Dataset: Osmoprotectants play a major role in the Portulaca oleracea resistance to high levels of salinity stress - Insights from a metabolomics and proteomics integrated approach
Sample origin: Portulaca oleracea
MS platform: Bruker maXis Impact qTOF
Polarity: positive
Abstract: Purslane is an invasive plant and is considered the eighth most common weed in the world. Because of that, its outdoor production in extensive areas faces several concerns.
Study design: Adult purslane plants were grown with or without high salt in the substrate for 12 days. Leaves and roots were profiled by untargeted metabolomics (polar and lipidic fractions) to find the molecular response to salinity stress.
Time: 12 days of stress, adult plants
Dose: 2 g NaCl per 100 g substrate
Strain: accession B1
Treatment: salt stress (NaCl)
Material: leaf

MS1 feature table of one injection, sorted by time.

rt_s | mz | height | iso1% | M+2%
1118 | 404.821 | 8.4e2 | - | -
1123 | 362.926 | 9.4e2 | - | -
1126 | 297.878 | 9.0e2 | - | -
1127 | 322.827 | 8.5e2 | - | -
1127 | 316.870 | 8.5e2 | - | -
1131 | 362.926 | 1.0e3 | - | -
1131 | 471.868 | 8.7e2 | - | -
1131 | 393.297 | 8.2e2 | - | -
1132 | 306.854 | 1.2e3 | - | -
1134 | 294.879 | 1.2e3 | - | -
1135 | 1521.974 | 8.0e2 | - | -
1136 | 371.228 | 8.6e2 | - | -
1137 | 419.317 | 8.6e2 | - | -
1138 | 306.894 | 9.3e2 | - | -
1138 | 438.380 | 8.2e2 | - | -
1138 | 315.157 | 8.4e2 | - | -
1139 | 299.874 | 8.3e2 | - | -
1143 | 482.407 | 8.8e2 | - | -
1145 | 438.381 | 1.0e3 | - | -
1149 | 492.840 | 1.1e3 | - | -
1150 | 438.380 | 9.1e2 | - | -
1152 | 339.345 | 8.4e2 | - | -
1153 | 362.866 | 1.3e3 | - | -
1153 | 490.860 | 8.7e2 | - | -
1158 | 306.895 | 1.2e3 | - | -
1159 | 604.836 | 8.6e2 | - | -
1161 | 322.915 | 9.8e2 | - | -
1161 | 372.320 | 9.6e2 | - | -
1161 | 506.852 | 8.5e2 | - | -
1164 | 490.861 | 9.8e2 | - | -
1166 | 492.838 | 8.6e2 | - | -
1167 | 299.874 | 9.7e2 | - | -
1168 | 548.403 | 8.5e2 | - | -
1170 | 353.267 | 1.1e3 | - | -
1173 | 345.138 | 9.3e2 | - | -
1175 | 362.867 | 8.7e2 | - | -
1176 | 430.852 | 8.8e2 | - | -
1176 | 297.244 | 8.7e2 | - | -
1176 | 438.380 | 9.0e2 | - | -
1178 | 289.180 | 1.2e3 | - | -
1178 | 586.360 | 1.0e3 | - | -
1178 | 306.144 | 8.2e2 | - | -
1179 | 322.915 | 9.8e2 | - | -
1179 | 345.135 | 9.8e2 | - | -
1181 | 711.549 | 8.0e2 | - | -
1183 | 780.559 | 9.6e2 | - | -
1184 | 306.895 | 1.1e3 | - | -
1185 | 406.330 | 9.6e2 | - | -
1186 | 331.925 | 8.3e2 | - | -
1187 | 468.391 | 8.4e2 | - | -
1188 | 371.102 | 8.8e2 | - | -
1190 | 315.158 | 1.1e3 | - | -
1190 | 297.244 | 8.8e2 | - | -
1191 | 586.360 | 1.0e3 | - | -
1191 | 377.327 | 8.8e2 | - | -
1192 | 371.229 | 9.2e2 | - | -
1192 | 322.915 | 8.7e2 | - | -
1192 | 415.272 | 8.9e2 | - | -
1193 | 492.838 | 9.0e2 | - | -
1193 | 809.581 | 8.2e2 | - | -
1194 | 468.391 | 9.6e2 | - | -
1194 | 372.887 | 9.3e2 | - | -
1197 | 526.432 | 1.1e3 | - | -
1197 | 693.496 | 8.8e2 | - | -
1200 | 492.841 | 8.6e2 | - | -
1202 | 925.669 | 8.3e2 | - | -
1203 | 371.229 | 8.2e2 | - | -
1205 | 315.159 | 1.0e3 | - | -
1206 | 1521.981 | 8.6e2 | - | -
